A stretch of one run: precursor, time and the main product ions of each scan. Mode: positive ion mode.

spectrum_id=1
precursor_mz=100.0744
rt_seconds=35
n,ProductMz,Relative %
1,98.9804,15
2,100.0743,100

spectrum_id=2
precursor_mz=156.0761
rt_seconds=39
n,ProductMz,Relative %
1,84.0473,8
2,113.9645,20
3,124.0478,6
4,126.0331,6
5,129.9573,5
6,129.9702,5
7,139.0442,8
8,156.0779,100

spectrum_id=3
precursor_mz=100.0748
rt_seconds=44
n,ProductMz,Relative %
1,96.5104,7
2,97.0141,13
3,100.0739,100

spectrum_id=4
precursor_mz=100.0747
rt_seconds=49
n,ProductMz,Relative %
1,87.9995,12
2,97.1932,11
3,100.0743,100

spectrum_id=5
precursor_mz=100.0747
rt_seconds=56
n,ProductMz,Relative %
1,88.0207,8
2,90.9479,12
3,97.0285,9
4,100.0734,100

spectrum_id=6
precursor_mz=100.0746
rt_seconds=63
n,ProductMz,Relative %
1,88.0041,10
2,100.0733,100

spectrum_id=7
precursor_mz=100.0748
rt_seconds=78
n,ProductMz,Relative %
1,88.0035,11
2,88.0233,22
3,97.0286,13
4,100.0737,100

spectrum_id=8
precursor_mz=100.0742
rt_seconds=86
n,ProductMz,Relative %
1,79.0200,7
2,86.9371,11
3,87.0441,10
4,88.0213,9
5,90.9455,4
6,97.0080,10
7,97.0260,15
8,100.0759,100

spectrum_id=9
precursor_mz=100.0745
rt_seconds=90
n,ProductMz,Relative %
1,87.5015,13
2,88.0222,11
3,96.5094,8
4,98.0063,13
5,100.0744,100

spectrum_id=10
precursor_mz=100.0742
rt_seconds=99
n,ProductMz,Relative %
1,82.0622,14
2,83.0825,5
3,98.0092,12
4,100.0742,100

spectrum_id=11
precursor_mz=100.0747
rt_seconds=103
n,ProductMz,Relative %
1,82.0627,6
2,90.5239,10
3,96.5042,10
4,97.0100,9
5,100.0740,100

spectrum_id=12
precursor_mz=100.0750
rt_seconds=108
n,ProductMz,Relative %
1,79.0199,11
2,96.0145,9
3,97.0282,12
4,100.0724,100

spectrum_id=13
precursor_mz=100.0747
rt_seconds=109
n,ProductMz,Relative %
1,79.0149,14
2,90.9486,13
3,97.0048,13
4,100.0741,100

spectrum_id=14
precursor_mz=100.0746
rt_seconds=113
n,ProductMz,Relative %
1,83.0468,12
2,88.0231,21
3,97.0135,9
4,97.0290,9
5,100.0752,100

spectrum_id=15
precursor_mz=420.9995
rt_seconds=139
n,ProductMz,Relative %
1,81.0322,23
2,105.0095,13
3,115.0000,17
4,145.0055,18
5,221.0139,27
6,238.9853,74
7,240.9844,27
8,241.9786,13
9,269.1110,18
10,299.0484,18
11,318.1455,13
12,339.2186,14
13,419.0030,93
14,420.9990,100

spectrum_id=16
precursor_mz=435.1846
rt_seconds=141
n,ProductMz,Relative %
1,84.0817,5
2,91.0503,5
3,140.0651,3
4,173.0905,3
5,175.0843,3
6,188.0710,5
7,269.0322,3
8,287.1201,4
9,361.1606,4
10,389.2442,3
11,402.9525,4
12,433.1379,4
13,433.2086,8
14,435.1809,100

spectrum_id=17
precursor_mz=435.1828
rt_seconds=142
n,ProductMz,Relative %
1,126.0588,5
2,134.0644,7
3,150.1050,6
4,166.0701,6
5,167.0979,5
6,197.0109,9
7,197.0766,5
8,274.0524,8
9,352.1862,4
10,387.9708,4
11,413.1057,5
12,419.2095,6
13,433.2044,64
14,435.1799,100

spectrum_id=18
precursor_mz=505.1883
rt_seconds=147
n,ProductMz,Relative %
1,222.0810,6
2,235.0169,5
3,240.1332,5
4,342.0912,5
5,347.0241,5
6,353.1205,6
7,389.1796,6
8,401.2034,7
9,404.1319,7
10,439.2299,6
11,447.1805,14
12,448.1867,13
13,467.0628,6
14,505.1868,100

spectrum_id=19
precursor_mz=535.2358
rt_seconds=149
n,ProductMz,Relative %
1,88.0366,7
2,124.0410,5
3,138.0897,9
4,163.0466,7
5,209.0108,5
6,221.0460,5
7,239.0617,5
8,324.1094,7
9,340.0929,5
10,346.1012,5
11,422.1574,5
12,477.2333,38
13,478.2334,13
14,535.2357,100

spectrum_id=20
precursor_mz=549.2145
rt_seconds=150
n,ProductMz,Relative %
1,83.0115,2
2,133.0478,2
3,169.0736,2
4,210.9937,2
5,275.0279,2
6,302.1137,2
7,418.1222,2
8,433.2076,9
9,463.1931,2
10,491.2083,26
11,492.2097,10
12,510.6554,2
13,529.1608,2
14,549.2153,100

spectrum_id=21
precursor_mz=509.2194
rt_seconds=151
n,ProductMz,Relative %
1,176.9970,3
2,186.1668,3
3,209.1006,4
4,228.0547,3
5,302.1322,4
6,319.1020,3
7,349.0913,3
8,368.0566,3
9,388.0410,4
10,393.2267,5
11,451.2094,24
12,452.2161,7
13,506.2881,3
14,509.2228,100

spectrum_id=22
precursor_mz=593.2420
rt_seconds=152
n,ProductMz,Relative %
1,87.0422,1
2,128.0004,1
3,150.9387,1
4,181.1024,2
5,196.9541,1
6,220.1351,1
7,471.8533,2
8,477.2343,4
9,479.2358,1
10,513.2468,1
11,533.2543,1
12,535.2376,33
13,536.2408,4
14,593.2429,100

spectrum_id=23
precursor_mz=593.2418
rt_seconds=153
n,ProductMz,Relative %
1,141.0515,4
2,143.0875,5
3,162.0947,4
4,177.0454,4
5,235.0590,4
6,291.0906,4
7,477.2289,4
8,491.1338,4
9,511.2621,4
10,517.2323,4
11,535.2322,18
12,536.2435,5
13,577.2438,4
14,593.2395,100

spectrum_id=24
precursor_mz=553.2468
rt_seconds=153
n,ProductMz,Relative %
1,133.9720,3
2,162.0600,2
3,180.0959,3
4,267.1562,3
5,277.0868,3
6,349.1890,3
7,407.1970,3
8,437.2332,17
9,438.2372,4
10,495.2426,31
11,496.2410,9
12,498.7923,3
13,545.9299,3
14,553.2407,100

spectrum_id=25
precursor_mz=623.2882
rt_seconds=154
n,ProductMz,Relative %
1,197.0759,5
2,204.9816,4
3,210.9178,6
4,349.9685,4
5,417.1756,5
6,475.9935,5
7,477.9940,6
8,486.2327,4
9,565.2795,18
10,566.2874,7
11,567.2922,7
12,574.2789,5
13,592.7162,5
14,623.2880,100

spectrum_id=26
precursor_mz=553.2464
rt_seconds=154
n,ProductMz,Relative %
1,95.0473,8
2,121.0814,6
3,189.0877,8
4,217.0840,5
5,238.1297,5
6,260.1131,6
7,286.0817,6
8,296.1173,7
9,300.0594,5
10,321.9080,6
11,435.1313,7
12,495.2392,37
13,496.2368,7
14,553.2467,100

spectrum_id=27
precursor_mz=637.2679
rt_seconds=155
n,ProductMz,Relative %
1,146.0604,3
2,155.0668,4
3,182.0772,3
4,219.1100,2
5,269.1257,2
6,315.0439,3
7,509.6958,2
8,521.2652,3
9,531.1587,2
10,579.2600,37
11,580.2629,10
12,581.2795,3
13,585.1541,3
14,637.2680,100

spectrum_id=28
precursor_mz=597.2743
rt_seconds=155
n,ProductMz,Relative %
1,103.0388,2
2,177.1096,2
3,209.1303,2
4,210.0181,2
5,435.0983,2
6,458.7035,2
7,481.2575,11
8,482.2741,4
9,539.2681,31
10,540.2725,11
11,540.3351,2
12,541.2856,3
13,551.2701,3
14,597.2753,100

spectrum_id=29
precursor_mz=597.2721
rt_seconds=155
n,ProductMz,Relative %
1,155.0156,1
2,191.0764,2
3,265.8683,1
4,301.1457,1
5,481.2599,7
6,482.2627,2
7,486.2910,1
8,520.2187,1
9,539.2717,15
10,540.2724,4
11,594.2393,2
12,594.3166,1
13,595.2719,1
14,597.2729,100

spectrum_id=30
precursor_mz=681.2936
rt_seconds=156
n,ProductMz,Relative %
1,103.0386,2
2,139.1227,1
3,235.1238,1
4,258.0468,1
5,280.1396,1
6,395.2469,2
7,441.7477,1
8,488.1836,1
9,565.2834,9
10,566.2863,2
11,623.2900,35
12,624.2949,5
13,625.2988,3
14,681.2920,100

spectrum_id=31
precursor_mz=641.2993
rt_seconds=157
n,ProductMz,Relative %
1,86.0964,2
2,103.0346,3
3,152.0651,3
4,268.1024,2
5,301.0643,2
6,320.1129,2
7,525.2957,5
8,577.1292,2
9,583.2943,38
10,583.4125,2
11,584.2942,7
12,638.2641,3
13,639.2789,5
14,641.3007,100

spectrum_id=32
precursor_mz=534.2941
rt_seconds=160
n,ProductMz,Relative %
1,89.0582,100
2,129.0532,8
3,133.0852,47
4,139.0726,7
5,155.0669,10
6,177.1103,11
7,199.1011,10
8,243.1156,11
9,261.1274,12
10,305.1586,14
11,327.1856,10
12,393.2082,10
13,437.2348,12
14,521.2574,9

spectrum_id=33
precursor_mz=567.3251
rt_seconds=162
n,ProductMz,Relative %
1,87.0418,16
2,89.0586,100
3,111.0436,12
4,133.0852,91
5,177.1117,27
6,195.1218,9
7,199.0958,9
8,217.1041,8
9,239.1487,15
10,243.1213,13
11,287.1460,11
12,564.2886,53
13,564.7916,25
14,565.2952,11

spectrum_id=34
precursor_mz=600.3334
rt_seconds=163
n,ProductMz,Relative %
1,87.0425,20
2,89.0587,90
3,90.0636,17
4,99.0425,14
5,133.0849,100
6,177.1117,35
7,195.1213,15
8,217.1025,26
9,261.1331,15
10,305.1562,25
11,331.1742,20
12,393.2072,38
13,437.2377,20
14,481.2523,20

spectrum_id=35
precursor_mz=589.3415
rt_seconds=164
n,ProductMz,Relative %
1,87.0435,26
2,89.0576,100
3,133.0848,64
4,175.0938,10
5,177.1119,25
6,239.1597,8
7,243.1223,17
8,251.0828,9
9,287.1504,12
10,327.2036,10
11,331.1768,9
12,586.3007,15
13,586.8008,17
14,587.8019,8

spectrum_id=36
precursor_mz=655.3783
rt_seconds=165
n,ProductMz,Relative %
1,87.0426,27
2,89.0583,100
3,133.0854,68
4,134.0875,12
5,175.0916,14
6,177.1110,37
7,195.1209,11
8,243.1183,11
9,283.1750,11
10,305.1563,11
11,393.2158,13
12,652.3391,47
13,652.8455,18
14,653.3582,16

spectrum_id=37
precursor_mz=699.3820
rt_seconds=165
n,ProductMz,Relative %
1,87.0464,7
2,89.0579,28
3,133.0854,24
4,177.1121,11
5,287.1432,7
6,305.1550,8
7,375.2037,7
8,393.2125,8
9,437.2370,8
10,481.2596,9
11,696.3677,41
12,696.8713,17
13,697.3705,12
14,699.3758,100

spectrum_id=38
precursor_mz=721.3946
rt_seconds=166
n,ProductMz,Relative %
1,89.0583,37
2,133.0849,32
3,137.0558,6
4,155.0683,6
5,177.1089,8
6,305.1560,6
7,349.1867,6
8,393.2120,9
9,481.2676,9
10,718.3818,25
11,718.8760,15
12,719.3635,6
13,719.8837,6
14,721.3898,100

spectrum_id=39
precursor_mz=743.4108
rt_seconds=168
n,ProductMz,Relative %
1,89.0596,37
2,131.0682,14
3,133.0839,28
4,137.0614,11
5,177.1118,20
6,207.0494,14
7,357.1927,13
8,393.2134,14
9,481.2590,15
10,525.2953,16
11,740.4046,18
12,740.9043,22
13,741.4070,16
14,743.4086,100

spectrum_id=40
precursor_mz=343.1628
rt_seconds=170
n,ProductMz,Relative %
1,125.9842,12
2,127.8640,12
3,160.0723,13
4,169.1021,8
5,172.9972,8
6,195.0289,11
7,198.0507,8
8,207.0867,9
9,232.0817,16
10,275.0163,18
11,278.3481,18
12,298.1616,13
13,310.9120,9
14,343.1639,100

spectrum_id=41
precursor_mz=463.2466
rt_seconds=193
n,ProductMz,Relative %
1,180.0803,8
2,191.0745,8
3,206.0826,12
4,207.0914,100
5,208.0984,7
6,235.0971,5
7,235.1272,4
8,359.1856,4
9,371.1835,9
10,375.1848,4
11,399.2026,6
12,405.2024,37
13,417.2038,6
14,445.2304,6

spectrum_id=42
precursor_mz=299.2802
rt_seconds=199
n,ProductMz,Relative %
1,97.0802,2
2,101.0576,1
3,109.0982,1
4,114.0973,2
5,120.0857,1
6,185.1251,2
7,239.2295,1
8,239.2607,1
9,240.2286,10
10,241.2319,3
11,257.2385,2
12,282.2571,11
13,283.2620,4
14,299.2807,100

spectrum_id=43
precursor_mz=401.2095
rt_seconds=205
n,ProductMz,Relative %
1,167.1190,12
2,180.0754,6
3,190.0693,4
4,191.0759,5
5,192.0692,4
6,205.0770,3
7,206.0823,7
8,207.0914,100
9,207.1724,3
10,208.0953,14
11,373.2032,3
12,374.2269,3
13,399.3116,3
14,401.2107,18

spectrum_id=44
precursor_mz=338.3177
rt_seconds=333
n,ProductMz,Relative %
1,97.9883,4
2,121.1011,5
3,140.9957,4
4,154.1643,4
5,171.0673,4
6,203.0604,4
7,258.8615,4
8,268.2350,7
9,268.3012,64
10,269.3037,17
11,296.2835,5
12,301.2201,3
13,336.2853,4
14,338.3143,100

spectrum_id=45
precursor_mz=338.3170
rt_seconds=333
n,ProductMz,Relative %
1,137.0598,1
2,154.0211,1
3,205.0269,2
4,221.1111,1
5,254.2895,3
6,268.3011,27
7,269.3036,5
8,274.9338,1
9,274.9854,1
10,293.1345,1
11,310.3157,2
12,336.2932,1
13,336.3202,1
14,338.3169,100

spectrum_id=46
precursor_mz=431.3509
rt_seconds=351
n,ProductMz,Relative %
1,100.0757,10
2,117.0789,10
3,133.0955,15
4,135.1177,10
5,151.0759,100
6,188.1293,11
7,191.1081,18
8,199.0696,12
9,203.1035,18
10,238.2254,12
11,265.9791,11
12,287.0329,11
13,413.3507,11
14,431.3557,91

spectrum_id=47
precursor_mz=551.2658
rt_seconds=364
n,ProductMz,Relative %
1,377.1714,26
2,379.1884,16
3,407.2250,37
4,409.2359,24
5,420.1972,16
6,421.2034,26
7,435.2162,46
8,449.1960,13
9,450.2155,14
10,450.2452,26
11,509.2636,24
12,510.2505,14
13,523.2681,25
14,551.2639,100

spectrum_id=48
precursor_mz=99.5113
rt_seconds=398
n,ProductMz,Relative %
1,87.0034,98
2,88.0032,71
3,96.0096,81
4,97.0086,100
5,97.9989,19

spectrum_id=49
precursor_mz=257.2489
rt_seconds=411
n,ProductMz,Relative %
1,83.0837,9
2,98.1035,6
3,101.0574,11
4,104.0774,7
5,143.1064,12
6,153.1324,6
7,167.1424,10
8,205.1794,8
9,208.0063,10
10,215.8978,8
11,216.2148,10
12,222.1084,8
13,235.8890,14
14,257.2490,100

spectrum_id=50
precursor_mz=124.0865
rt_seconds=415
n,ProductMz,Relative %
1,123.0911,18
2,123.9610,4
3,124.0329,12
4,124.0587,14
5,124.0850,100
6,124.1067,8

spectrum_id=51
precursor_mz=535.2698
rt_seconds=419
n,ProductMz,Relative %
1,375.1546,3
2,391.1946,3
3,404.1936,3
4,405.2104,6
5,406.2133,3
6,419.2246,10
7,433.1985,4
8,433.2396,4
9,435.2558,4
10,447.2184,10
11,448.2189,4
12,449.2305,4
13,507.2722,6
14,535.2708,100

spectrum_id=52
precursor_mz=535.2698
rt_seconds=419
n,ProductMz,Relative %
1,389.1683,10
2,403.1916,7
3,405.2115,10
4,406.2137,14
5,407.2224,11
6,419.2202,19
7,421.2425,11
8,433.2146,10
9,434.2448,17
10,435.2195,11
11,435.2503,11
12,436.2584,8
13,447.2138,20
14,535.2689,100

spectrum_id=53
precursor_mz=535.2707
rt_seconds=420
n,ProductMz,Relative %
1,375.1604,16
2,403.1841,22
3,404.2000,13
4,405.2042,22
5,419.2280,18
6,420.2271,30
7,421.2484,13
8,434.2352,12
9,435.2556,36
10,436.2548,14
11,447.2218,19
12,448.2177,12
13,507.2649,19
14,535.2712,100

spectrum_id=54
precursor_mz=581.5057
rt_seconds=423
n,ProductMz,Relative %
1,123.0891,5
2,148.1229,3
3,195.1408,3
4,227.1685,3
5,415.2125,3
6,438.4154,3
7,439.4150,4
8,456.4206,100
9,457.4233,51
10,458.4269,4
11,492.3617,3
12,563.4864,9
13,564.4979,3
14,581.5045,75

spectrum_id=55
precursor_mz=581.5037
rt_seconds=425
n,ProductMz,Relative %
1,126.0886,12
2,140.0748,4
3,179.1836,5
4,195.1514,4
5,418.3058,4
6,438.4033,14
7,456.3160,5
8,456.3587,6
9,456.4203,100
10,457.4259,30
11,458.4237,4
12,563.4898,18
13,564.4935,4
14,581.5004,39

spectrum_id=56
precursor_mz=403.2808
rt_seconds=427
n,ProductMz,Relative %
1,125.0213,4
2,181.0896,7
3,193.1961,8
4,312.1266,7
5,343.2359,6
6,344.1333,6
7,401.2654,21
8,403.2844,100

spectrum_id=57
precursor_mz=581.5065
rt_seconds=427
n,ProductMz,Relative %
1,83.0845,5
2,140.1008,4
3,147.1169,5
4,195.1510,4
5,267.1544,4
6,339.1995,5
7,371.3636,4
8,438.4134,19
9,439.4147,9
10,456.4221,100
11,457.4237,39
12,458.4255,6
13,563.4955,10
14,581.5010,27

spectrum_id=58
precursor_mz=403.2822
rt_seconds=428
n,ProductMz,Relative %
1,125.0179,7
2,145.1099,11
3,177.1278,8
4,211.0865,6
5,253.1890,8
6,301.1472,7
7,343.2460,10
8,401.2681,42
9,403.2841,100

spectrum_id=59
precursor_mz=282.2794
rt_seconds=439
n,ProductMz,Relative %
1,81.0565,5
2,83.0865,5
3,85.0952,4
4,95.0860,5
5,98.0912,7
6,99.0836,6
7,109.0990,5
8,111.0811,6
9,178.1718,4
10,211.1920,8
11,264.2665,13
12,265.1763,7
13,265.2733,10
14,282.2808,100

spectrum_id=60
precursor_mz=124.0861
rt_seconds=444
n,ProductMz,Relative %
1,115.9594,17
2,124.0868,100

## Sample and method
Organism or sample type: Homo sapiens
Acquired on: maXis
Study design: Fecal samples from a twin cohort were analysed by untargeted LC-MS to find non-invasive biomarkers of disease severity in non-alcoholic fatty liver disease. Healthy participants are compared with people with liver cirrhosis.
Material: feces
Clinical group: healthy
Method: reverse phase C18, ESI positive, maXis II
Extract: methanol-water (1:1)
Project: twin study
